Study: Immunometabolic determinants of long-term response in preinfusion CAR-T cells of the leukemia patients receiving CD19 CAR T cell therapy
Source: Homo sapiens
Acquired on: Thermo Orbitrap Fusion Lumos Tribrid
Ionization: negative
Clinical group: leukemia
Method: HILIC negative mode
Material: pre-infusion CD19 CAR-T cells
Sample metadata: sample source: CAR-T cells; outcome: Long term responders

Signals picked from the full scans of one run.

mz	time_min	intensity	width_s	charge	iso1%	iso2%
465.9905	8.40	3.3e4	7	-	-	-
174.0885	8.40	3.1e4	5	-	-	-
232.9789	8.41	3.1e5	45	-	-	-
296.0515	8.41	1.5e5	7	-	-	-
155.9470	8.41	9.7e4	46	-	-	-
308.0986	8.41	9.1e4	9	-	-	-
388.0137	8.41	5.7e4	7	-	-	-
123.0199	8.41	3.3e4	92	-	-	-
131.0826	8.41	3.0e4	5	-	-	-
78.9590	8.43	3.2e5	9	-	-	-
115.0037	8.43	3.1e5	5	-	-	-
174.9546	8.43	2.8e5	45	-	-	-
88.0040	8.43	2.4e5	33	-	-	-
99.0088	8.43	1.1e5	19	-	-	-
293.9454	8.43	6.2e4	41	-	-	-
202.0371	8.43	4.6e4	3	-	-	-
235.9207	8.43	4.6e4	30	-	-	-
257.0153	8.43	4.3e4	73	-	-	-
508.8128	8.43	3.0e4	31	-	-	-
355.0880	8.44	1.0e5	13	-	-	-
233.9784	8.44	7.8e4	44	-	-	-
286.8981	8.44	5.8e4	30	-	-	-
377.0853	8.44	4.4e4	6	-	-	-
89.8136	8.44	4.3e4	16	-	-	-
494.8280	8.44	4.2e4	32	-	-	-
230.9797	8.44	3.4e4	32	-	-	-
221.0664	8.44	3.2e4	47	-	-	-
202.1156	8.44	3.2e4	4	-	-	-
200.9549	8.44	3.2e4	15	-	-	-
250.9936	8.45	5.5e4	6	-	-	-
194.9064	8.45	3.8e4	17	-	-	-
309.0396	8.45	3.7e4	4	-	-	-
116.0254	8.45	2.0e5	7	-	-	-
134.0176	8.45	7.0e4	24	-	-	-
112.9993	8.46	2.8e5	6	-	-	-
101.0244	8.46	2.3e5	6	-	-	-
209.9338	8.46	1.2e5	43	-	-	-
197.0071	8.46	4.6e4	7	-	-	-
168.9907	8.47	1.2e5	8	-	-	-
73.0295	8.48	2.9e5	5	-	-	-
